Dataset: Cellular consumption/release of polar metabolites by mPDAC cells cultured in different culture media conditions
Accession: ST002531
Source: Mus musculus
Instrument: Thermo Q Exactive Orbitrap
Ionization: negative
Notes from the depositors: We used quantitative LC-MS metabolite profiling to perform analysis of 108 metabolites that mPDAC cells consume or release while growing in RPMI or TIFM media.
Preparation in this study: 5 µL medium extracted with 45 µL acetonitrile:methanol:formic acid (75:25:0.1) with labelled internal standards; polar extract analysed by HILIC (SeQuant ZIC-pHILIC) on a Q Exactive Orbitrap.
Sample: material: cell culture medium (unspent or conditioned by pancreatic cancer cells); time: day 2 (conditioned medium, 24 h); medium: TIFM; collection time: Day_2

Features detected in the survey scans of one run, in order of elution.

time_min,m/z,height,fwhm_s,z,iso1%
6.17,340.995,5.7e4,18,-,-
6.17,192.244,5.4e4,19,-,-
6.17,150.204,5.0e4,7,-,-
6.17,173.090,3.7e4,23,-,-
6.19,114.025,2.2e5,16,-,-
6.19,179.058,1.9e5,16,-,-
6.19,523.374,1.1e5,11,-,-
6.19,298.916,1.1e5,18,-,-
6.19,92.471,7.9e4,14,-,-
6.19,196.010,6.3e4,12,-,-
6.19,115.603,6.3e4,8,-,-
6.19,184.705,6.3e4,19,-,-
6.19,320.558,6.1e4,18,-,-
6.19,138.019,5.9e4,11,-,-
6.19,85.194,5.9e4,9,-,-
6.19,261.003,5.9e4,7,-,-
6.19,340.946,5.8e4,7,-,-
6.19,360.117,5.8e4,20,-,-
6.19,158.589,5.7e4,18,-,-
6.19,232.614,5.6e4,19,-,-
6.19,149.316,5.0e4,19,-,-
6.19,205.874,4.6e4,19,-,-
6.19,155.718,4.6e4,5,-,-
6.19,117.436,4.5e4,13,-,-
6.19,107.594,4.5e4,9,-,-
6.19,80.141,4.2e4,8,-,-
6.19,74.209,4.2e4,16,-,-
6.19,82.637,4.0e4,22,-,-
6.19,133.802,3.9e4,13,-,-
6.19,146.692,3.5e4,11,-,-
6.21,464.156,7.7e4,12,-,-
6.21,294.401,7.4e4,15,-,-
6.21,168.752,6.9e4,18,-,-
6.21,411.495,6.5e4,12,-,-
6.21,152.924,6.0e4,16,-,-
6.21,136.086,6.0e4,18,-,-
6.21,119.313,5.8e4,19,-,-
6.21,104.413,5.8e4,14,-,-
6.21,86.410,5.7e4,12,-,-
6.21,167.012,5.3e4,14,-,-
6.21,88.799,5.2e4,18,-,-
6.21,312.353,5.2e4,12,-,-
6.21,109.795,5.2e4,13,-,-
6.21,287.176,5.2e4,18,-,-
6.21,99.418,5.0e4,16,-,-
6.21,87.592,4.8e4,15,-,-
6.21,79.106,4.5e4,21,-,-
6.21,179.924,4.1e4,18,-,-
6.21,113.812,4.1e4,9,-,-
6.21,85.191,4.1e4,11,-,-
6.21,161.540,3.2e4,11,-,-
6.23,94.040,2.3e5,16,-,-
6.23,182.068,1.1e5,11,-,-
6.23,469.732,6.6e4,19,-,-
6.23,350.364,6.4e4,23,-,-
6.23,436.949,6.3e4,16,-,-
6.23,256.744,6.2e4,16,-,-
6.23,586.761,6.1e4,16,-,-
6.23,201.637,5.6e4,18,-,-
6.23,162.539,5.5e4,18,-,-
6.23,125.903,5.5e4,18,-,-
6.23,211.733,5.3e4,22,-,-
6.23,301.906,5.1e4,8,-,-
6.23,119.947,5.0e4,21,-,-
6.23,903.492,4.9e4,11,-,-
6.23,340.929,4.4e4,9,-,-
6.23,152.012,3.9e4,7,-,-
6.24,89.015,2.5e5,15,-,-
6.24,189.050,2.3e5,14,-,-
6.24,87.010,2.0e5,20,-,-
6.24,159.477,1.7e5,13,-,-
6.24,89.002,1.6e5,6,-,-
6.24,192.058,1.5e5,14,-,-
6.24,132.036,1.4e5,22,-,-
6.24,159.419,9.2e4,15,-,-
6.24,865.165,9.0e4,14,-,-
6.24,210.014,8.5e4,16,-,-
6.24,159.536,8.3e4,19,-,-
6.24,166.959,7.3e4,19,-,-
6.24,469.740,5.9e4,11,-,-
6.24,224.227,5.1e4,7,-,-
6.24,129.018,5.0e4,21,-,-
6.24,166.996,4.0e4,18,-,-
6.24,566.581,4.0e4,11,-,-
6.26,89.038,2.4e5,8,-,-
6.26,89.003,1.1e5,14,-,-
6.26,637.893,1.0e5,16,-,-
6.26,188.417,9.1e4,16,-,-
6.26,170.041,7.4e4,22,-,-
6.26,197.527,6.5e4,16,-,-
6.26,384.524,6.2e4,19,-,-
6.26,250.850,5.9e4,18,-,-
6.26,165.602,5.5e4,20,-,-
6.26,245.160,5.4e4,19,-,-
6.26,146.693,4.9e4,9,-,-
6.26,144.137,4.5e4,19,-,-
6.26,115.968,3.9e4,13,-,-
6.28,247.065,1.7e5,19,-,-
6.28,92.043,1.5e5,8,-,-
6.28,136.042,1.1e5,22,-,-
6.28,92.026,1.1e5,15,-,-
6.28,188.413,7.3e4,7,-,-
6.28,192.003,7.0e4,7,-,-
6.28,523.382,6.7e4,8,-,-
6.28,294.404,6.5e4,8,-,-
6.28,506.355,4.8e4,11,-,-
6.28,81.552,3.5e4,8,-,-
6.30,71.014,7.2e4,19,-,-
6.30,135.046,4.2e4,7,-,-
6.30,115.603,3.4e4,8,-,-
6.32,339.930,6.2e4,14,-,-
6.32,128.998,3.8e4,15,-,-
6.34,423.943,6.9e4,7,-,-
6.34,117.020,6.5e4,137,-,-
6.36,246.068,3.5e4,11,-,-
6.36,250.075,2.9e4,11,-,-
6.36,142.052,2.7e4,12,-,-
6.38,423.963,6.3e4,4,-,-
6.38,101.982,5.6e4,18,-,-
6.38,90.031,5.2e4,9,-,-
6.38,244.966,5.2e4,33,-,-
6.38,553.748,4.9e4,6,-,-
6.38,256.238,3.7e4,40,-,-
6.38,92.040,3.4e4,12,-,-
6.40,209.951,1.2e5,8,-,-
6.40,124.985,7.3e4,13,-,-
6.40,254.884,6.0e4,12,-,-
6.40,243.901,4.4e4,8,-,-
6.40,129.020,3.2e4,15,-,-
6.40,284.270,3.1e4,33,-,-
6.40,421.879,2.1e4,7,-,-
6.42,264.111,1.1e5,17,1,13
6.42,158.120,6.4e4,17,-,-
6.42,94.978,5.0e4,7,-,-
6.42,161.915,4.5e4,12,-,-
6.42,357.941,4.1e4,9,-,-
6.42,148.971,3.8e4,8,-,-
6.44,202.110,9.2e4,13,-,-
6.44,523.373,2.6e4,6,-,-
6.44,160.951,2.3e4,44,-,-
6.46,160.099,8.2e4,19,-,-
6.46,314.933,7.4e4,20,-,-
6.46,143.073,2.2e4,37,-,-
6.46,159.420,2.1e4,8,-,-
6.46,340.929,2.1e4,11,-,-
6.48,204.089,5.6e4,14,-,-
6.48,130.082,3.5e4,15,-,-
6.48,139.977,2.6e4,39,-,-
6.50,212.043,1.1e5,18,-,-
6.50,105.001,7.9e4,43,-,-
6.50,85.030,4.2e4,18,-,-
6.50,201.115,2.5e4,20,-,-
6.50,92.044,2.1e4,6,-,-
6.52,237.952,2.2e5,26,-,-
6.52,216.101,2.2e4,13,-,-
6.52,281.251,2.0e4,33,-,-
6.52,215.067,2.0e4,11,-,-
6.54,101.025,4.7e4,33,-,-
6.54,94.990,2.2e4,14,-,-
6.56,136.108,9.2e4,15,-,-
6.56,300.123,5.1e4,27,-,-
6.56,91.041,3.5e4,26,-,-
6.56,149.996,3.3e4,18,-,-
6.56,159.421,2.0e4,24,-,-
6.56,228.934,2.0e4,12,-,-
6.60,131.085,3.2e4,11,-,-
6.60,164.985,2.8e4,42,-,-
6.60,334.950,2.7e4,6,-,-
6.60,356.174,2.5e4,18,-,-
6.60,275.937,2.1e4,34,-,-
6.60,104.004,2.0e4,30,-,-
6.62,94.984,4.6e4,19,-,-
6.62,171.068,2.2e4,40,-,-
6.62,88.041,2.0e4,25,-,-
6.64,247.070,4.7e4,12,-,-
6.64,185.966,2.9e4,40,-,-
6.64,257.927,2.9e4,26,-,-
6.64,220.938,2.8e4,15,-,-
6.64,637.923,2.7e4,12,-,-
6.64,226.077,2.4e4,13,-,-
6.64,93.010,2.2e4,19,-,-
6.66,76.971,1.6e5,23,-,-
6.66,169.100,1.1e5,33,-,-
6.66,183.969,6.2e4,56,-,-
6.66,304.055,6.2e4,13,-,-
6.66,130.084,5.9e4,15,-,-
6.66,75.009,3.4e4,46,-,-
6.66,388.144,3.0e4,13,-,-
6.66,132.093,2.7e4,15,-,-
6.66,351.059,2.6e4,15,-,-
6.66,140.720,2.3e4,9,-,-
6.66,74.025,2.2e4,49,-,-
6.66,199.956,2.1e4,36,-,-
6.66,120.618,2.1e4,7,-,-
6.66,100.005,2.0e4,33,-,-
6.68,166.083,7.6e4,26,-,-
6.68,134.083,5.3e4,13,-,-
6.68,139.027,4.1e4,21,-,-
6.68,143.109,3.9e4,39,-,-
6.68,159.538,2.2e4,21,-,-
